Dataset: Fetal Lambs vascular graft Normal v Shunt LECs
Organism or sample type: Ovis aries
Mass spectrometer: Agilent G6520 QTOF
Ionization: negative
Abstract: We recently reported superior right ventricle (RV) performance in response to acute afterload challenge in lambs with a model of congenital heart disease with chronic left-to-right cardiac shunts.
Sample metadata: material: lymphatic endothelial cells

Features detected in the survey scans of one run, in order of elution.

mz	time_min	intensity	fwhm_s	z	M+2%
231.086	9.97	1.1e3	7	-	-
177.039	9.99	1.2e3	34	-	-
116.964	9.99	1.1e3	8	-	-
207.134	10.01	8.8e2	23	-	-
396.840	10.02	1.2e3	8	-	-
243.968	10.02	9.6e2	33	-	-
230.999	10.02	9.6e2	8	-	-
807.983	10.04	1.1e3	13	-	-
171.100	10.04	9.3e2	12	-	-
149.003	10.04	8.9e2	32	-	-
176.045	10.06	1.5e3	89	-	-
311.171	10.06	1.1e3	11	-	-
408.847	10.06	9.2e2	6	-	-
130.998	10.07	1.3e3	43	-	-
1016.001	10.07	1.3e3	10	-	-
184.962	10.07	9.4e2	15	-	-
262.943	10.09	9.7e2	10	-	-
201.111	10.09	8.9e2	34	-	-
305.219	10.11	9.2e2	51	-	-
203.018	10.12	9.5e2	8	-	-
263.035	10.14	2.1e3	25	-	-
284.267	10.14	1.3e3	74	-	-
410.831	10.14	1.1e3	16	-	-
232.924	10.14	9.4e2	54	-	-
443.095	10.17	1.7e3	11	-	-
187.003	10.17	1.6e3	14	-	-
252.901	10.17	1.0e3	27	-	-
149.004	10.17	1.0e3	45	-	-
424.838	10.17	1.0e3	30	-	-
459.066	10.19	2.0e3	15	1	-
396.839	10.19	9.5e2	14	-	-
280.234	10.21	9.1e2	13	-	-
280.990	10.21	8.7e2	23	-	-
217.069	10.22	1.3e3	6	-	-
121.029	10.22	1.0e3	9	-	-
128.035	10.24	1.6e3	12	-	-
129.093	10.24	1.0e3	13	-	-
193.033	10.26	2.3e3	16	-	-
766.011	10.27	1.1e3	53	-	-
420.847	10.27	1.0e3	15	-	-
412.826	10.29	9.8e2	16	-	-
410.837	10.29	9.3e2	20	-	-
179.011	10.31	2.1e3	74	-	-
605.998	10.31	1.6e3	166	-	-
291.197	10.31	1.1e3	52	-	-
265.149	10.31	1.0e3	32	-	-
222.024	10.31	9.4e2	11	-	-
300.990	10.32	1.3e3	17	-	-
235.181	10.41	1.0e3	68	-	-
182.972	10.42	9.8e2	10	-	-
136.872	10.44	1.7e3	324	-	-
136.936	10.44	1.4e3	33	-	-
1040.037	10.46	1.6e3	287	-	-
280.236	10.46	9.2e2	74	-	-
262.948	10.51	1.5e3	30	-	-
204.911	10.51	8.8e2	12	-	-
908.052	10.52	1.2e3	47	-	-
180.861	10.52	1.1e3	116	-	-
230.991	10.52	9.2e2	12	-	-
410.827	10.54	1.1e3	14	-	-
252.904	10.54	1.0e3	42	-	-
396.841	10.54	9.7e2	13	-	-
422.844	10.56	1.1e3	41	-	-
394.840	10.56	9.4e2	8	-	-
162.972	10.57	1.5e3	5	-	-
202.991	10.57	1.3e3	26	-	-
233.042	10.57	1.2e3	20	-	-
249.975	10.57	1.1e3	6	-	-
194.934	10.59	9.7e2	7	-	-
134.978	10.62	1.0e3	9	-	-
130.991	10.62	1.0e3	26	-	-
264.928	10.62	9.1e2	68	-	-
190.952	10.62	8.7e2	5	-	-
164.988	10.64	9.0e2	6	-	-
171.136	10.66	1.7e3	11	-	-
184.957	10.66	1.2e3	15	-	-
130.995	10.66	9.1e2	15	-	-
412.827	10.67	1.0e3	10	-	-
262.943	10.69	1.3e3	8	-	-
396.218	10.71	1.1e3	66	1	-
101.024	10.72	1.3e3	16	-	-
400.793	10.74	1.1e3	12	-	-
129.091	10.74	9.5e2	75	-	-
227.202	10.77	1.3e3	110	-	-
256.239	10.77	1.3e3	9	-	-
350.865	10.77	1.1e3	18	-	-
233.047	10.77	8.9e2	5	-	-
194.938	10.79	1.2e3	61	-	-
368.915	10.79	1.1e3	7	-	-
330.981	10.79	9.8e2	10	-	-
222.928	10.81	1.2e3	8	-	-
230.997	10.81	1.2e3	16	-	-
396.841	10.81	1.1e3	9	-	-
398.812	10.81	9.2e2	4	-	-
156.955	10.82	1.7e3	94	-	-
138.943	10.82	1.6e3	169	-	-
418.873	10.82	1.2e3	34	-	-
410.832	10.84	1.2e3	11	-	-
166.992	10.84	8.7e2	19	-	-
181.001	10.86	1.5e3	9	-	-
328.981	10.86	1.2e3	9	-	-
412.823	10.87	1.1e3	9	-	-
486.856	10.87	9.3e2	9	-	-
324.912	10.89	1.4e3	6	-	-
262.935	10.91	1.4e3	7	-	-
424.875	10.92	1.4e3	10	-	-
416.874	10.92	9.0e2	8	-	-
766.013	10.92	8.8e2	37	-	-
354.858	10.92	8.8e2	9	-	-
808.749	10.94	1.2e3	64	-	-
490.859	10.94	1.1e3	27	-	-
968.999	10.94	1.0e3	33	-	-
181.003	10.96	2.1e3	7	-	-
166.995	10.96	9.9e2	26	-	-
394.845	10.97	1.2e3	15	-	-
254.962	10.97	1.1e3	29	-	-
170.833	10.97	1.0e3	53	-	-
512.836	10.97	9.8e2	18	-	-
182.964	10.97	9.4e2	13	-	-
146.985	10.97	8.8e2	25	-	-
328.891	10.99	1.1e3	20	-	-
482.865	10.99	9.2e2	7	-	-
392.889	11.01	1.4e3	11	-	-
428.848	11.01	1.0e3	25	-	-
128.004	11.01	8.9e2	17	-	-
280.972	11.02	9.9e2	14	-	-
254.899	11.04	1.4e3	32	-	-
262.929	11.06	1.2e3	10	-	-
408.838	11.06	1.2e3	11	-	-
350.871	11.06	1.1e3	17	-	-
340.948	11.07	1.4e3	25	-	-
430.882	11.07	1.2e3	17	-	-
352.942	11.09	1.2e3	16	-	-
410.827	11.09	1.2e3	14	-	-
432.885	11.09	1.1e3	33	-	-
209.004	11.09	8.8e2	55	-	-
263.028	11.11	2.0e3	10	-	-
347.885	11.11	1.8e3	19	-	-
258.945	11.11	1.6e3	20	-	-
112.985	11.12	2.2e3	45	-	-
354.957	11.12	1.4e3	12	-	-
184.953	11.12	1.4e3	73	-	-
230.996	11.12	1.1e3	7	-	-
256.236	11.14	1.3e3	210	-	-
218.952	11.16	2.3e3	25	-	-
354.961	11.16	1.4e3	33	-	-
202.988	11.16	1.4e3	11	-	-
184.955	11.16	1.3e3	10	-	-
406.902	11.16	1.2e3	7	-	-
396.848	11.16	9.4e2	16	-	-
410.983	11.16	8.8e2	17	-	-
305.022	11.17	1.8e3	30	-	-
424.868	11.17	1.1e3	11	-	-
233.042	11.17	1.1e3	23	-	-
141.124	11.17	9.9e2	64	-	-
444.896	11.17	9.8e2	16	-	-
345.012	11.19	1.5e3	18	-	-
305.019	11.19	1.5e3	21	-	-
394.851	11.19	1.3e3	38	-	-
468.869	11.19	1.0e3	12	-	-
436.864	11.19	9.5e2	16	-	-
330.994	11.21	1.5e3	25	-	-
352.948	11.21	1.3e3	8	-	-
291.005	11.21	9.2e2	24	-	-
194.988	11.21	9.0e2	11	-	-
178.863	11.21	8.8e2	7	-	-
223.034	11.22	2.4e3	31	-	-
324.916	11.22	2.1e3	18	-	-
94.980	11.22	1.2e3	49	-	-
382.960	11.22	1.2e3	33	-	-
328.889	11.22	1.2e3	9	-	-
422.843	11.22	1.0e3	92	-	-
375.872	11.22	9.4e2	17	-	-
386.860	11.22	8.8e2	9	-	-
418.869	11.24	1.2e3	15	-	-
254.961	11.24	1.0e3	33	-	-
396.970	11.26	1.5e3	22	-	-
470.870	11.26	1.2e3	38	-	-
212.953	11.26	1.2e3	19	-	-
914.716	11.26	9.6e2	39	-	-
164.981	11.27	1.9e3	90	-	-
456.841	11.27	1.4e3	12	-	-
333.879	11.27	1.1e3	14	-	-
166.994	11.27	1.0e3	43	-	-
264.928	11.27	1.0e3	42	-	-
244.965	11.29	2.2e3	241	-	-
142.020	11.29	2.1e3	56	-	-
556.795	11.29	1.1e3	46	-	-
420.854	11.29	9.7e2	32	-	-
596.820	11.31	1.2e3	66	-	-
412.831	11.31	1.1e3	16	-	-
652.789	11.31	9.7e2	50	-	-
180.863	11.31	9.7e2	6	-	-
428.847	11.31	9.1e2	7	-	-
286.967	11.32	2.2e3	11	-	-
364.904	11.32	1.6e3	46	-	-
562.801	11.32	1.5e3	32	-	-
408.841	11.32	1.2e3	11	-	-
115.075	11.32	1.0e3	14	-	-
138.020	11.32	9.8e2	28	-	-
